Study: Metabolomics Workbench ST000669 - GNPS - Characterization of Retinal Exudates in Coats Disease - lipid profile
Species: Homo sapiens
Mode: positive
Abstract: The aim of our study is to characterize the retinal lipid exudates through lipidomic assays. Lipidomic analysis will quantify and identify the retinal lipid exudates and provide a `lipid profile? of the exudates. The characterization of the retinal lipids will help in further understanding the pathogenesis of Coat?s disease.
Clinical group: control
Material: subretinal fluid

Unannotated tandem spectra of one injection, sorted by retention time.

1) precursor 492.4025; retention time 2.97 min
[102.128,999]
[251.048,69]
[307.111,103]
[363.172,288]
[369.012,41]
[419.234,109]
[475.296,336]
[492.399,372]

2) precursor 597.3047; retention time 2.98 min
[59.062,108]
[59.071,19]
[219.178,46]
[269.140,83]
[281.238,17]
[319.228,22]
[403.206,138]
[432.874,13]
[455.110,42]
[455.139,158]
[460.012,17]
[473.144,18]
[537.283,450]
[555.269,10]
[555.316,19]
[562.488,34]
[579.484,85]
[597.302,999]

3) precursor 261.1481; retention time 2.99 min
[54.985,30]
[98.975,999]
[99.980,201]
[101.013,61]
[140.002,178]
[141.007,334]
[142.032,92]
[158.996,174]
[159.031,101]
[159.996,89]
[160.003,318]
[160.038,102]
[177.042,160]
[201.025,142]
[201.067,142]
[220.055,119]

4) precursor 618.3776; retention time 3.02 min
[88.112,566]
[119.086,15]
[397.200,15]
[531.264,18]
[531.274,27]
[600.458,19]
[618.374,999]

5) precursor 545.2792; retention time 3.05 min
[144.944,24]
[165.030,46]
[183.041,161]
[229.001,362]
[361.091,21]
[379.108,89]
[435.168,999]
[485.106,31]
[485.122,39]
[485.203,26]
[510.341,25]
[545.276,424]

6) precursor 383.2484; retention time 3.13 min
[323.225,999]
[324.228,23]
[341.234,212]
[383.252,334]

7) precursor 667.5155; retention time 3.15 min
[309.209,157]
[323.224,612]
[327.221,51]
[341.236,145]
[383.248,102]
[607.494,529]
[625.504,46]
[667.516,999]

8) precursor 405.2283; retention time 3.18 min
[59.060,12]
[69.068,6]
[323.221,154]
[345.211,72]
[382.245,30]
[405.228,999]

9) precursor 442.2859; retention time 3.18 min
[158.014,28]
[309.206,29]
[323.224,999]
[324.230,95]
[341.238,302]
[382.260,723]
[383.269,22]
[384.309,44]
[400.272,56]
[400.286,44]
[401.251,78]
[406.225,34]
[406.262,34]

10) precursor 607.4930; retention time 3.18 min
[323.225,999]
[341.234,205]
[359.256,34]
[547.258,31]
[607.497,835]

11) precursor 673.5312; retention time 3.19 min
[329.240,999]
[367.281,180]
[389.260,94]
[476.014,27]
[519.992,24]
[536.018,25]
[560.056,49]
[613.484,60]
[613.508,73]
[631.503,85]
[673.532,505]

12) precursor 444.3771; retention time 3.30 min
[59.062,593]
[100.112,26]
[133.088,32]
[309.201,27]
[309.214,33]
[310.212,201]
[315.180,69]
[323.222,258]
[324.229,999]
[325.225,39]
[341.218,23]
[341.237,68]
[342.238,266]
[383.237,45]
[384.248,271]
[384.291,27]
[402.254,53]
[409.360,36]
[427.302,83]
[444.377,777]

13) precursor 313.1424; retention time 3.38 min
[59.064,26]
[65.041,20]
[91.054,813]
[121.030,50]
[123.120,28]
[149.023,999]
[205.087,206]
[239.068,103]
[296.203,29]
[313.142,431]

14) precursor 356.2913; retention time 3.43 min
[59.063,18]
[69.071,30]
[95.086,23]
[109.104,19]
[123.117,18]
[227.130,39]
[255.959,51]
[339.323,877]
[356.292,999]

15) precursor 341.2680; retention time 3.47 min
[57.072,77]
[59.063,102]
[71.019,27]
[71.088,85]
[81.070,23]
[91.051,24]
[98.978,76]
[99.008,907]
[109.100,50]
[113.134,37]
[117.018,999]
[130.932,40]
[152.064,98]
[153.071,24]
[158.994,64]
[160.998,28]
[165.065,73]
[165.164,24]
[228.095,77]
[229.043,98]
[229.145,233]
[247.048,35]
[265.055,41]
[267.270,114]
[278.975,21]
[296.294,76]
[300.032,22]
[306.249,22]
[322.999,46]
[323.226,376]
[341.268,468]

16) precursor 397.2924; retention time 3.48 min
[59.062,36]
[83.084,7]
[88.114,21]
[119.086,50]
[133.061,9]
[155.031,172]
[173.041,253]
[191.045,5]
[232.924,6]
[234.899,6]
[256.881,6]
[256.958,76]
[263.127,6]
[274.970,6]
[276.943,6]
[276.965,12]
[285.167,216]
[292.855,10]
[311.928,13]
[323.228,13]
[337.249,7]
[338.194,14]
[338.963,28]
[338.980,7]
[379.330,11]
[380.261,31]
[397.291,999]

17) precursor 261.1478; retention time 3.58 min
[54.989,35]
[56.966,23]
[98.975,999]
[99.979,307]
[116.985,29]
[140.002,213]
[141.005,189]
[141.043,29]
[142.035,27]
[158.013,24]
[158.995,389]
[159.031,131]
[159.999,300]
[160.035,161]
[177.008,61]
[178.013,20]
[178.044,28]
[200.020,40]
[200.060,35]
[201.024,91]
[201.062,73]
[220.059,73]

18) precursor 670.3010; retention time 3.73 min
[329.097,33]
[541.158,94]
[597.219,287]
[653.279,999]
[653.364,39]
[670.304,172]

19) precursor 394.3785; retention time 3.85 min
[59.062,999]
[89.059,31]
[133.082,23]
[149.022,223]
[150.026,192]
[151.027,250]
[152.031,85]
[167.027,22]
[168.033,28]
[169.037,36]
[195.121,142]
[271.974,53]
[281.167,28]
[377.322,176]
[394.379,442]

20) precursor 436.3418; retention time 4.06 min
[71.091,56]
[85.101,32]
[121.029,22]
[149.022,765]
[167.034,104]
[256.962,90]
[261.144,87]
[271.945,22]
[271.971,22]
[274.977,33]
[275.155,84]
[279.164,33]
[391.280,674]
[401.303,66]
[419.160,54]
[419.313,286]
[419.330,68]
[419.383,135]
[436.344,999]

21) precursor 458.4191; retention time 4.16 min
[88.113,999]
[155.030,49]
[173.041,64]
[174.044,22]
[285.169,39]
[286.172,42]
[315.177,27]
[346.932,28]
[397.293,73]
[398.295,457]
[416.305,98]
[423.380,34]
[441.323,49]
[458.415,563]

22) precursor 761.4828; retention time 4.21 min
[179.108,32]
[184.072,58]
[219.174,876]
[688.390,46]
[744.438,36]
[744.459,59]
[761.482,999]

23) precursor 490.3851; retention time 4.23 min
[83.087,60]
[88.114,28]
[100.112,644]
[100.139,13]
[133.077,34]
[149.022,26]
[160.993,17]
[165.087,21]
[169.090,17]
[204.980,37]
[220.170,19]
[222.983,20]
[317.103,52]
[318.107,55]
[336.118,42]
[351.251,49]
[361.185,56]
[371.240,224]
[391.277,74]
[393.320,13]
[396.128,20]
[417.255,33]
[437.266,14]
[449.235,28]
[455.298,28]
[455.338,21]
[455.379,14]
[473.122,14]
[473.260,28]
[473.313,78]
[473.335,71]
[490.388,999]

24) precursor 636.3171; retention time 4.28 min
[563.232,28]
[589.282,102]
[619.291,999]
[636.321,100]

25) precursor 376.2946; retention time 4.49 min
[57.073,19]
[229.923,29]
[256.964,250]
[267.270,10]
[274.970,43]
[315.999,57]
[335.123,35]
[335.304,71]
[341.307,188]
[359.305,49]
[374.255,37]
[374.276,25]
[376.290,999]

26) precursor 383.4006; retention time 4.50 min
[59.064,22]
[324.335,190]
[338.345,26]
[383.400,999]

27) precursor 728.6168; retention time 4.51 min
[113.133,38]
[149.022,377]
[167.033,122]
[261.147,44]
[279.159,131]
[391.282,999]

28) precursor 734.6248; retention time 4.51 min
[59.063,35]
[173.041,46]
[184.074,27]
[285.166,116]
[396.291,25]
[396.392,92]
[397.290,999]
[397.394,111]
[415.302,163]
[734.618,717]

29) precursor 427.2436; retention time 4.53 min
[81.071,26]
[88.113,536]
[89.071,68]
[89.115,277]
[90.094,149]
[90.116,27]
[102.130,29]
[162.968,55]
[164.987,430]
[179.000,999]
[180.982,227]
[194.998,121]
[247.062,814]
[261.076,156]
[263.055,94]
[277.076,48]
[324.334,78]
[339.350,44]
[344.988,134]
[345.134,81]
[355.869,27]
[361.309,55]

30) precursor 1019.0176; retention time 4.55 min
[343.348,48]
[344.350,999]
[681.681,782]
[1019.010,177]

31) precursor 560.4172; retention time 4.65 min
[88.113,419]
[413.284,92]
[441.328,111]
[447.099,96]
[477.014,223]
[560.422,999]

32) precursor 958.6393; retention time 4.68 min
[335.177,25]
[509.184,91]
[565.247,110]
[621.307,999]
[958.639,322]

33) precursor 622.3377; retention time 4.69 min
[159.079,22]
[215.141,53]
[216.145,40]
[223.051,203]
[224.054,104]
[241.061,21]
[271.206,68]
[272.208,110]
[279.114,168]
[280.117,131]
[297.124,22]
[335.176,122]
[336.180,156]
[397.060,47]
[398.064,45]
[433.152,47]
[434.156,69]
[453.121,157]
[454.125,270]
[509.184,338]
[510.187,999]
[565.244,101]
[566.249,697]
[620.331,25]

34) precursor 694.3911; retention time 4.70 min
[74.098,111]
[407.260,12]
[433.153,5]
[579.507,56]
[579.534,215]
[621.279,33]
[621.310,97]
[634.159,12]
[692.201,6]
[694.392,999]

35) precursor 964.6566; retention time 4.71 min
[344.348,25]
[621.310,22]
[626.315,13]
[627.315,478]
[645.325,214]
[964.646,999]

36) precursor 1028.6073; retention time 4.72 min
[509.184,45]
[565.247,84]
[621.309,999]
[638.335,339]
[1028.608,106]

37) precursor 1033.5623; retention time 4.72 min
[413.263,492]
[621.298,26]
[643.290,834]
[1033.561,999]

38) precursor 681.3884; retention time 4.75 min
[59.062,34]
[223.051,32]
[271.205,32]
[279.113,41]
[335.176,57]
[344.348,53]
[453.122,66]
[509.184,277]
[565.245,206]
[621.307,999]
[622.311,58]

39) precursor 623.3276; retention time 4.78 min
[215.142,33]
[216.146,36]
[223.051,146]
[224.054,130]
[225.057,53]
[271.204,71]
[272.208,86]
[273.211,56]
[279.114,99]
[280.117,127]
[281.120,75]
[335.176,76]
[336.181,130]
[337.184,109]
[398.063,37]
[399.065,43]
[434.160,43]
[435.156,48]
[453.120,46]
[454.124,182]
[455.128,228]
[509.184,74]
[510.186,494]
[511.190,999]
[566.250,177]
[567.251,892]
[621.330,37]

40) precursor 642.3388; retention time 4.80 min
[456.132,30]
[457.129,24]
[505.356,22]
[511.190,29]
[512.195,100]
[513.196,127]
[568.258,51]
[569.255,111]
[624.318,47]
[625.318,999]
[625.402,82]
[642.344,176]
